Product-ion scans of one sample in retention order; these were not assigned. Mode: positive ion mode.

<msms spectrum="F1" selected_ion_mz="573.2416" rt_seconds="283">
<mz>309.106 310.111 265.117 287.130 291.094 266.124 307.115 311.184 325.123 311.109 491.339 319.064 289.098 491.297</mz>
<y>999 195 162 45 41 33 29 27 23 23 16 15 12 11</y>
</msms>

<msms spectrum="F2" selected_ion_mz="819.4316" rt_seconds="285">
<mz>475.338 457.327 476.340 458.332 555.295 571.262 399.327 477.345 439.317 556.297 493.353 417.333 323.115 459.332 572.265 321.095 400.325 457.216</mz>
<y>999 500 274 138 71 63 55 48 45 26 23 21 21 20 18 18 17 16</y>
</msms>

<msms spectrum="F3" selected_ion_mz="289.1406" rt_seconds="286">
<mz>289.144 242.246 287.130 119.087 117.069 231.141 133.067 141.075 187.111 163.083 168.089 135.087 145.093 197.055 185.116 178.069 215.070 280.126</mz>
<y>999 176 80 78 77 75 74 74 62 57 57 56 54 52 51 48 46 46</y>
</msms>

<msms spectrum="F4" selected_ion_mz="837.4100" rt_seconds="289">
<mz>305.105 323.116 571.258 572.262 306.109 309.108 297.138 311.123 324.119 279.127 569.244 321.100 303.089 577.278 346.131 573.262 475.339 341.125</mz>
<y>999 597 490 156 147 126 121 104 101 88 79 76 65 56 53 52 43 37</y>
</msms>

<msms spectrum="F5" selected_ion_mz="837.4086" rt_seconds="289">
<mz>305.106 323.116 571.259 309.106 306.110 572.261 311.123 324.118 297.137 279.126 577.280 321.099 569.239 303.089 475.342 346.132 573.260 295.120</mz>
<y>999 688 563 308 189 188 169 140 132 128 118 110 98 97 65 49 46 45</y>
</msms>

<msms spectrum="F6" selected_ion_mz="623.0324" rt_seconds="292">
<mz>540.006 623.033 558.016 477.988 455.988 475.995 393.971 413.978 415.972 541.003 331.956 357.168 351.956 457.985 289.944 287.949 373.963 269.940</mz>
<y>999 946 357 318 253 241 209 149 138 135 112 111 88 80 65 65 49 48</y>
</msms>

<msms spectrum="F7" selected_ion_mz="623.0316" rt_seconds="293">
<mz>540.007 623.030 477.989 558.016 475.994 393.972 455.989 331.955 415.973 413.973 541.006 351.957 301.136 289.943 345.104 457.981 290.930 125.994</mz>
<y>999 964 389 325 296 204 187 181 151 130 126 95 89 83 75 63 60 59</y>
</msms>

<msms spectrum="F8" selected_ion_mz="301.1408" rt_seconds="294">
<mz>301.141 129.068 145.105 117.070 157.102 105.069 169.105 172.119 142.077 257.137 299.118 156.076 131.089 128.064 299.196 256.252 128.983 133.109</mz>
<y>999 111 91 91 76 71 67 62 60 60 60 57 54 53 53 50 48 46</y>
</msms>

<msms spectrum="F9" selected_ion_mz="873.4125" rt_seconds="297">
<mz>317.108 335.117 596.292 595.257 323.122 291.127 597.294 318.109 309.142 602.311 336.121 324.131 593.267 345.108 358.138 291.087 333.074 273.114</mz>
<y>999 687 343 265 239 222 219 202 152 149 108 76 66 57 49 48 38 37</y>
</msms>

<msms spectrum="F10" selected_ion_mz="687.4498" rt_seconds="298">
<mz>355.260 356.263 431.279 279.156 373.270 337.253 245.156 213.164 319.246 432.276 243.133 147.120 241.198 277.137 225.167 301.141 280.154 374.271</mz>
<y>999 369 347 302 205 146 96 72 61 61 55 53 51 46 46 45 45 39</y>
</msms>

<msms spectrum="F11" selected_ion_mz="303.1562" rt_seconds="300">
<mz>303.156 169.101 201.048 293.146 107.091 145.105 143.083 119.083 157.070 301.136 149.098 229.126 201.129 195.035 147.058 187.117 131.082 209.136</mz>
<y>999 141 107 93 78 74 71 62 62 62 59 58 56 54 54 54 53 53</y>
</msms>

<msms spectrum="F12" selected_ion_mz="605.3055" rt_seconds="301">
<mz>325.138 326.142 323.123 303.156 324.120 327.144 279.131 304.159 307.133</mz>
<y>999 167 128 55 36 26 16 15 12</y>
</msms>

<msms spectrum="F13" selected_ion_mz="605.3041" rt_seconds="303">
<mz>325.138 326.140 323.121 277.142 303.155 324.121 327.145 327.071 304.155 337.128 385.309 279.124 305.114 335.117 341.131 307.134 311.097 317.084</mz>
<y>999 210 188 76 47 42 33 22 18 17 16 15 15 14 13 13 12 11</y>
</msms>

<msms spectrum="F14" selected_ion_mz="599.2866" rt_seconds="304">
<mz>337.130 319.122 293.146 311.153 255.094 338.137 320.125 323.115 229.077 275.127 312.163 241.070 325.141 309.126 292.131 215.062 355.136 277.142</mz>
<y>999 628 343 336 157 155 145 107 107 105 96 95 90 81 81 75 70 66</y>
</msms>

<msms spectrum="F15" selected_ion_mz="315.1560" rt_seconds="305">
<mz>315.157 306.158 155.044 169.108 143.088 197.144 184.097 142.079 121.064 131.083 133.103 149.080 257.151 291.098 307.135 313.136 259.105 287.135</mz>
<y>999 112 80 77 73 71 65 64 64 64 58 55 54 54 54 54 53 53</y>
</msms>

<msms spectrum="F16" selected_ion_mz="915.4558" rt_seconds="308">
<mz>331.121 349.131 623.288 332.125 350.135 624.293 305.143 323.152 337.139 372.147 287.132 625.294 333.122 351.137 306.145 338.138 313.109 324.160</mz>
<y>999 845 336 178 157 117 100 63 43 40 36 27 26 22 18 11 10 10</y>
</msms>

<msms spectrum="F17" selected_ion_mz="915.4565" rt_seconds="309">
<mz>331.121 349.131 623.289 332.122 350.136 305.143 624.292 337.139 323.153 372.149 333.124 287.131 625.295 351.135 359.120 338.144 306.143 335.117</mz>
<y>999 837 339 175 168 112 112 85 79 47 32 31 25 21 18 17 17 16</y>
</msms>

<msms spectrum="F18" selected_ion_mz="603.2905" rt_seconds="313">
<mz>337.137 311.121 338.145 309.100 315.153 349.138 309.147 325.150 339.149 305.148 310.103 312.114 287.134 293.136 313.117 323.112 289.135 317.171</mz>
<y>999 247 228 154 130 84 71 65 62 51 50 49 48 43 41 41 40 32</y>
</msms>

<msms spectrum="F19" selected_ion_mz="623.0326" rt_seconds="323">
<mz>540.007 623.033 477.987 558.018 393.970 475.995 415.971 455.976 413.975 541.015 351.961 331.949 290.929 289.946 353.954 559.018 457.982 349.966</mz>
<y>999 804 446 375 241 222 165 153 126 114 91 68 60 57 56 55 52 50</y>
</msms>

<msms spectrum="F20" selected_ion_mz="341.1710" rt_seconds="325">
<mz>341.173 327.071 131.086 313.146 145.100 119.086 207.119 229.043 185.139 281.101 123.005 153.074 209.052 222.052 287.118 211.092 169.020 195.117</mz>
<y>999 123 122 115 90 72 69 66 61 59 55 54 52 51 51 50 50 49</y>
</msms>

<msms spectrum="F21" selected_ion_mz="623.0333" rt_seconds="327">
<mz>540.005 623.034 477.988 558.017 393.969 475.995 455.988 331.955 415.970 541.008 413.976 351.961 341.170 289.941 457.977 269.937 311.948 353.953</mz>
<y>999 985 352 299 279 259 211 167 134 134 118 105 104 73 62 57 50 50</y>
</msms>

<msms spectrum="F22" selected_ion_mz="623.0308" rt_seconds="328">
<mz>540.008 623.030 477.991 558.018 475.993 393.971 455.992 415.972 413.980 541.008 331.956 351.961 289.943 395.966 457.985 478.978 269.939 329.963</mz>
<y>999 894 460 352 247 236 221 191 154 136 115 98 97 82 82 63 62 62</y>
</msms>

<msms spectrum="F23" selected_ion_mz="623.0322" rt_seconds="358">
<mz>540.004 623.032 477.986 558.020 393.970 475.997 455.990 541.008 413.977 331.955 415.975 351.960 457.986 289.947 478.988 353.956 455.941 395.969</mz>
<y>999 870 356 317 243 222 186 185 150 148 137 96 82 80 76 72 61 56</y>
</msms>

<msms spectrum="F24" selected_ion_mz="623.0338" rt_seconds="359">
<mz>540.008 623.035 477.989 558.017 393.970 475.992 455.989 413.977 415.972 351.961 331.953 289.944 541.009 373.967 353.951 269.940 309.950 291.936</mz>
<y>999 942 438 378 298 249 191 185 173 160 153 98 86 83 78 68 62 60</y>
</msms>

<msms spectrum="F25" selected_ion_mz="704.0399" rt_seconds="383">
<mz>184.075 644.016 185.076 134.985 207.032 645.032 195.061 124.999 423.299 484.708 286.027</mz>
<y>999 350 108 65 63 61 54 48 48 45 44</y>
</msms>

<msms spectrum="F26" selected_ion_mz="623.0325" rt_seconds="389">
<mz>540.005 623.036 477.982 558.014 393.972 475.995 455.981 541.013 331.954 415.972 413.977 457.987 351.958 391.979 287.946 291.943 289.945 311.951</mz>
<y>999 874 393 336 230 215 189 158 148 138 123 88 86 65 63 61 60 60</y>
</msms>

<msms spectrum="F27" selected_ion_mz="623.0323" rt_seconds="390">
<mz>540.007 623.027 477.988 558.016 393.971 475.989 455.988 413.980 331.958 415.971 541.013 351.959 289.942 287.948 353.951 456.998 457.961 559.019</mz>
<y>999 850 379 325 305 227 175 174 145 134 117 88 76 67 64 57 55 53</y>
</msms>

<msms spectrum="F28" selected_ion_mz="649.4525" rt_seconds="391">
<mz>649.445 184.071 301.122 348.950 390.071</mz>
<y>999 59 58 55 55</y>
</msms>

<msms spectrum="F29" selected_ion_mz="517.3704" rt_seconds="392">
<mz>517.370 176.066 149.011</mz>
<y>999 25 23</y>
</msms>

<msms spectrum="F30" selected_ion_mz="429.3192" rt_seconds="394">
<mz>429.318 161.022 158.949 333.002 199.159 167.116 213.173 261.097</mz>
<y>999 66 44 39 38 38 38 37</y>
</msms>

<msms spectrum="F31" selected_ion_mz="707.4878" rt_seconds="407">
<mz>707.490 184.074 185.074 643.993 602.023 200.962 516.849 451.094 324.953 327.227 690.749</mz>
<y>999 630 99 81 43 41 41 40 34 34 34</y>
</msms>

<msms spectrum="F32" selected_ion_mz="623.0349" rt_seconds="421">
<mz>540.005 623.034 558.016 477.990 455.991 475.996 393.972 331.957 415.976 541.008 413.981 289.944 351.957 290.932 287.949 329.954 245.944 311.947</mz>
<y>999 865 376 360 271 239 225 163 157 143 117 103 98 78 76 74 69 68</y>
</msms>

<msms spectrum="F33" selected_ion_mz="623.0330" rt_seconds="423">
<mz>540.006 623.028 477.988 558.015 475.993 455.987 393.970 415.974 413.977 541.008 331.954 351.958 289.949 287.945 539.911 457.982 269.934 329.957</mz>
<y>999 814 489 322 263 247 233 225 147 147 138 99 88 86 84 77 68 66</y>
</msms>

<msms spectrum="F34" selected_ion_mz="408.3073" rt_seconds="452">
<mz>250.176 164.109 178.121 266.172 206.153 150.093 251.181 136.072 184.075 192.133 135.004 221.176 108.045 127.026 248.145 166.077 406.277 184.040</mz>
<y>999 322 311 254 223 131 128 120 110 98 70 61 57 52 50 45 42 37</y>
</msms>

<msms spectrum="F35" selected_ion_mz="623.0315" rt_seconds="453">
<mz>540.006 623.027 477.987 558.011 393.969 475.995 455.986 413.983 415.960 351.957 331.952 290.925 411.975 457.988 541.015 557.956 540.994 395.966</mz>
<y>999 844 438 309 233 224 201 185 174 145 129 102 102 96 91 88 86 80</y>
</msms>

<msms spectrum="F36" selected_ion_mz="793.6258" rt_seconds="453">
<mz>250.180 236.162 184.073 266.172 206.151 251.185 248.158 362.295 267.175 178.122 249.173 185.076 221.183 237.149 220.162 200.958 164.109 166.082</mz>
<y>999 322 281 208 126 119 104 97 89 87 78 77 69 66 61 60 52 51</y>
</msms>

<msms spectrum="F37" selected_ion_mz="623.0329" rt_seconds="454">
<mz>540.008 623.033 477.988 558.017 455.990 475.996 413.968 331.955 541.005 393.968 415.964 289.944 351.961 291.944 457.973 559.014 290.929 353.953</mz>
<y>999 831 386 315 206 168 147 143 131 120 107 101 87 65 64 60 58 52</y>
</msms>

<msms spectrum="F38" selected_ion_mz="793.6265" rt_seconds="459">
<mz>250.175 184.074 236.160 206.149 221.177 192.138 362.306 266.167 150.087 178.096 135.000 251.168 248.168 178.127 237.163 226.963 180.088 200.957</mz>
<y>999 678 463 205 204 149 148 146 128 117 110 110 89 85 81 79 72 67</y>
</msms>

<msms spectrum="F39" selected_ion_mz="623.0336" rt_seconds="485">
<mz>540.007 623.035 475.995 477.989 558.023 393.965 415.972 455.994 413.973 541.005 351.962 331.954 477.942 478.987 287.953 125.995 373.966 247.938</mz>
<y>999 952 422 413 406 305 253 216 192 182 149 141 122 120 100 95 78 78</y>
</msms>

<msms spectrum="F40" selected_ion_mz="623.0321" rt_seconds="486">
<mz>623.032 540.003 477.985 475.994 558.020 393.976 455.983 413.975 415.974 331.952 541.019 351.959 289.944 245.942 168.003 457.987 352.931 311.948</mz>
<y>999 872 360 278 274 242 242 196 168 164 147 125 111 101 91 89 74 73</y>
</msms>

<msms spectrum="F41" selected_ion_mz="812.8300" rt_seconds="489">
<mz>184.074 200.954 226.953 185.076 124.999 186.086 336.925 158.969 200.921 341.304 146.981 628.571 226.920 744.778 605.564 244.954</mz>
<y>999 342 127 51 44 42 40 38 36 33 32 31 29 28 26 25</y>
</msms>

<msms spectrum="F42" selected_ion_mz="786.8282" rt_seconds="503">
<mz>184.075 226.952 200.953 310.932 174.954 185.082 378.917 336.931 242.941 244.980 226.927 218.923 446.885 185.057 320.871 158.960 378.823 400.826</mz>
<y>999 161 148 145 132 113 96 73 67 61 60 59 52 49 44 43 42 35</y>
</msms>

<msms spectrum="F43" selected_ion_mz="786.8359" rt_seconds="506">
<mz>184.074 200.954 310.930 378.917 226.951 242.937 158.969 174.957 185.079 320.860 252.886 388.844 244.982 227.968 354.126 244.945 314.955 484.273</mz>
<y>999 224 206 162 114 102 92 72 67 53 50 49 47 44 36 35 35 35</y>
</msms>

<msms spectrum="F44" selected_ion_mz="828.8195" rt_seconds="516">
<mz>184.074 226.951 352.908 216.918 362.930 336.931 200.954 354.896 556.810 226.900 294.945 284.929 773.524 430.902 310.934 488.854 420.910 422.927</mz>
<y>999 470 184 175 162 94 84 77 75 73 66 63 60 57 55 55 55 55</y>
</msms>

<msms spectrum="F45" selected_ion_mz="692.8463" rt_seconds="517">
<mz>184.075 226.948 216.923 158.964 200.954 218.927 352.830 185.081 352.899 420.888 216.949 184.892 286.959 422.866 284.818 285.924 310.937 353.788</mz>
<y>999 472 303 237 225 142 114 110 99 97 83 78 73 71 63 56 55 55</y>
</msms>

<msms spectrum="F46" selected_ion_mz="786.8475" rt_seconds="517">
<mz>184.075 378.915 310.919 174.958 200.947 226.956 158.970 244.972 446.911 242.940 216.928 185.079 320.868 218.925 380.957 310.841 378.874 297.164</mz>
<y>999 315 285 277 229 167 131 121 88 87 80 79 75 69 61 60 54 49</y>
</msms>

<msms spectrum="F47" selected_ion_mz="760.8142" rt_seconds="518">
<mz>184.072 226.952 216.937 218.922 200.954 158.972 216.913 378.910 336.909 362.919 352.908 185.083 227.952 410.863 422.895 284.800 437.196 135.003</mz>
<y>999 621 178 174 171 145 144 131 126 89 86 71 69 68 68 63 63 63</y>
</msms>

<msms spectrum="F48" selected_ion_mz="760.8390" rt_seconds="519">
<mz>184.073 226.956 200.953 216.917 352.906 420.890 352.874 286.962 336.925 252.876 184.023 420.853 134.997 488.897 174.958 158.969 354.875 420.792</mz>
<y>999 462 348 300 194 121 87 84 82 80 73 69 68 67 66 65 61 59</y>
</msms>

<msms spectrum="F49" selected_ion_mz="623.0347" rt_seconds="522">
<mz>540.011 623.030 477.985 558.012 475.991 455.984 415.976 226.951 393.975 216.923 200.953 541.003 411.981 457.987 413.970 351.953 478.999 371.966</mz>
<y>999 666 432 317 297 223 211 204 198 167 139 136 103 98 93 92 90 80</y>
</msms>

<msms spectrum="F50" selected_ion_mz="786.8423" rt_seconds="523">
<mz>184.073 310.925 200.951 226.951 242.947 378.915 216.927 446.891 244.981 174.957 158.968 320.866 436.880 630.833 184.033 174.936 270.983 242.914</mz>
<y>999 277 241 227 187 141 130 117 114 100 86 77 76 70 67 67 67 66</y>
</msms>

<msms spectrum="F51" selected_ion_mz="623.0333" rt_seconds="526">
<mz>540.007 623.034 477.983 393.975 558.014 413.976 475.997 541.015 331.951 226.955 216.923 415.975 455.978 292.920 158.965 284.810 391.976 329.948</mz>
<y>999 817 449 409 356 281 274 199 193 190 189 189 170 116 107 101 100 93</y>
</msms>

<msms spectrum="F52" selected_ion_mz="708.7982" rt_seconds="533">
<mz>200.955 232.909 226.955 242.946 158.957 174.949 436.886 310.915 244.980 336.944 234.897 200.884 300.904 252.875 201.959 244.952 582.887 394.897</mz>
<y>999 225 154 134 104 96 95 92 84 81 80 72 70 69 68 68 59 56</y>
</msms>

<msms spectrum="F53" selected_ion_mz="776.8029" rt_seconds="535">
<mz>200.953 226.953 336.930 368.885 378.914 184.077 310.941 336.891 158.971 232.912 404.913 438.873 216.919 242.946 437.199 184.888 315.148 243.946</mz>
<y>999 483 233 171 133 126 122 119 118 118 110 106 94 93 91 87 70 65</y>
</msms>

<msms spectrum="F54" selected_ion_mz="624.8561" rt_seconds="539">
<mz>622.031 623.023 540.009 216.922 415.971 226.953 200.954 477.989 558.014 158.968 475.992 455.986 331.954 393.962 541.008 413.988 557.975 249.985</mz>
<y>999 247 161 103 93 92 86 80 78 70 69 53 51 39 37 37 34 33</y>
</msms>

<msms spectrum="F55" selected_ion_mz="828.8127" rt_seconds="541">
<mz>226.955 200.952 216.932 184.077 158.958 218.927 352.921 284.916 420.875 354.947 430.919 135.003 336.924 286.953 354.891 362.922 326.895 624.849</mz>
<y>999 275 268 228 215 125 120 118 117 96 96 85 81 80 75 70 68 68</y>
</msms>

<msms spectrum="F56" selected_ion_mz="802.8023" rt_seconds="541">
<mz>226.953 200.950 158.963 184.077 227.960 294.940 362.930 326.901 216.922 336.917 404.909 242.945 270.982 464.914 135.003 326.859 394.863 226.914</mz>
<y>999 442 338 193 135 129 126 111 95 94 89 87 87 87 78 78 76 72</y>
</msms>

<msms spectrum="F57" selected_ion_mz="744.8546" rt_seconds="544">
<mz>200.953 226.950 336.931 158.964 270.975 336.899 404.921 216.922 184.885 200.905 201.954 404.886 265.952 268.943 134.027 406.888 420.866 310.916</mz>
<y>999 264 229 123 122 85 79 68 55 54 54 45 42 42 41 39 35 34</y>
</msms>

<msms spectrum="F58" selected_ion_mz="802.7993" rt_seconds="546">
<mz>226.951 200.954 336.928 184.076 158.963 200.925 326.892 362.929 378.899 216.921 270.963 294.940 394.865 472.912 190.924 320.865 125.899 462.893</mz>
<y>999 480 324 280 198 180 153 143 108 91 89 74 69 65 64 60 60 59</y>
</msms>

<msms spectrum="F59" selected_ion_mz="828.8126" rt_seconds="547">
<mz>226.953 352.901 216.924 158.966 200.953 420.887 430.916 362.930 184.074 294.946 228.956 354.889 227.952 270.978 378.929 446.902 354.924 352.944</mz>
<y>999 358 306 305 230 190 139 121 120 115 114 91 85 82 76 73 72 70</y>
</msms>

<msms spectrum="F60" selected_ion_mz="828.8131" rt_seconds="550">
<mz>226.953 216.925 218.924 352.899 420.881 158.966 200.955 362.905 135.007 336.930 389.099 184.079 270.984 354.890 217.031 242.923 556.856 294.868</mz>
<y>999 475 247 227 178 131 128 101 100 86 74 70 63 58 54 52 50 48</y>
</msms>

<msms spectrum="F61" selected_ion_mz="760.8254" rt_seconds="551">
<mz>226.953 216.923 352.903 158.966 218.919 200.953 184.074 362.905 420.867 354.884 336.922 437.193 226.899 422.940 319.074 310.929 294.943 286.979</mz>
<y>999 521 482 401 334 237 188 129 110 103 97 96 84 84 81 79 78 76</y>
</msms>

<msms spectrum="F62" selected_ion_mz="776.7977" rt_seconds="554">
<mz>200.950 226.953 158.965 336.930 310.933 368.884 234.911 232.910 242.940 270.962 378.911 135.000 216.926 436.857 437.200 148.030 404.898 201.960</mz>
<y>999 685 205 154 144 131 107 101 95 79 75 74 74 73 63 62 61 57</y>
</msms>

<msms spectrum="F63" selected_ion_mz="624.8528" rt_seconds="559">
<mz>622.027 226.956 623.020 200.955 540.003 477.992 393.969 158.962 216.927 340.358 415.969 218.919 557.989 331.957 341.364 311.295 294.934 332.941</mz>
<y>999 313 295 187 175 155 129 125 96 93 78 68 57 56 49 43 36 36</y>
</msms>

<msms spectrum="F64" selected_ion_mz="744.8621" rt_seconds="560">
<mz>200.955 226.949 135.003 336.934 404.912 158.970 216.920 270.973 310.924 218.916 320.872 472.924 190.927 340.947 333.105 226.896 474.960 362.925</mz>
<y>999 155 153 150 115 113 78 74 55 54 51 50 44 43 42 42 37 35</y>
</msms>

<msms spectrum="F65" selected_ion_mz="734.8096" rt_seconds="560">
<mz>226.953 200.951 158.966 135.001 216.922 362.931 270.979 396.885 362.868 394.882 218.917 260.944 378.913 190.929 256.916 202.983 310.937 228.996</mz>
<y>999 366 363 122 115 114 108 81 66 64 63 60 60 59 56 56 55 53</y>
</msms>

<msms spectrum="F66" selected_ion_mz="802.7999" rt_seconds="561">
<mz>226.950 200.957 158.964 362.916 336.930 216.917 326.889 294.944 472.911 190.930 258.901 260.952 430.930 460.855 270.958 430.902 284.906 360.961</mz>
<y>999 347 215 209 190 154 125 110 79 74 72 71 70 69 66 64 63 62</y>
</msms>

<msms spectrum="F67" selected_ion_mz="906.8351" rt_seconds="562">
<mz>226.954 362.924 430.915 158.967 294.940 200.952 569.374 216.920 227.960 378.916 472.892 226.896 570.378 430.836 396.882 175.026 362.833 326.900</mz>
<y>999 288 186 166 137 108 80 75 64 56 54 53 50 47 45 43 42 41</y>
</msms>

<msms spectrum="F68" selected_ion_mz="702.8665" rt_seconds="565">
<mz>226.953 158.965 362.929 200.952 216.927 294.938 227.954 135.000 569.381 430.908 336.915 569.339 331.089 362.874 160.041 222.961 332.088 159.971</mz>
<y>999 288 115 64 51 43 42 36 35 34 31 30 29 27 27 26 25 24</y>
</msms>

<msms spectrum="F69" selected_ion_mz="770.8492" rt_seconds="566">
<mz>226.951 200.953 158.967 362.923 294.941 227.948 430.913 134.999 216.924 394.897 218.925 226.879 228.951 368.874 498.853 294.869 301.133 363.040</mz>
<y>999 166 146 127 58 57 49 46 35 31 30 29 28 25 22 22 22 21</y>
</msms>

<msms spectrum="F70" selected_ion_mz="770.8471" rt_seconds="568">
<mz>226.952 158.963 362.928 294.935 430.886 216.922 430.913 296.989 227.956 159.966 200.954 244.978 135.001 420.890 298.014 228.969 464.995 365.013</mz>
<y>999 187 109 75 68 62 56 45 39 39 35 34 33 29 27 27 26 25</y>
</msms>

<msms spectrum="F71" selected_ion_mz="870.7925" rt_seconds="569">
<mz>226.951 200.951 158.963 362.924 135.007 216.923 336.924 430.908 326.892 394.888 227.962 258.913 270.946 399.069 294.914 244.972 386.888 472.904</mz>
<y>999 291 262 225 95 91 89 86 83 80 77 68 68 58 56 53 51 48</y>
</msms>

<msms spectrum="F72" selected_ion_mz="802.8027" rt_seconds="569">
<mz>226.952 200.952 362.927 158.969 326.904 216.930 294.934 227.956 135.007 270.973 336.931 401.102 132.985 464.910 360.836 448.943 176.076 461.134</mz>
<y>999 277 173 150 114 92 91 78 72 69 68 57 49 47 42 41 40 40</y>
</msms>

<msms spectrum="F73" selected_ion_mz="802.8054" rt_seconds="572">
<mz>226.952 200.951 158.963 362.929 184.073 270.976 294.943 135.005 218.922 394.887 336.928 216.922 404.915 430.902 352.900 326.907 488.883 216.897</mz>
<y>999 334 297 205 124 122 112 110 97 94 93 92 91 85 82 79 70 62</y>
</msms>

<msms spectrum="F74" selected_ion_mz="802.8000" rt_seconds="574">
<mz>226.952 200.951 158.963 270.969 362.926 394.883 326.900 216.924 336.931 354.904 430.925 260.956 462.866 270.909 326.878 268.955 498.905 200.925</mz>
<y>999 287 233 190 135 102 98 91 88 81 81 76 72 71 71 68 67 67</y>
</msms>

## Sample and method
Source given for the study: animalia
MS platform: maXis
Preparation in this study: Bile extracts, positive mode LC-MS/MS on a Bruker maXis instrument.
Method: positive mode LC-MS/MS, maXis
Material: bile
Project: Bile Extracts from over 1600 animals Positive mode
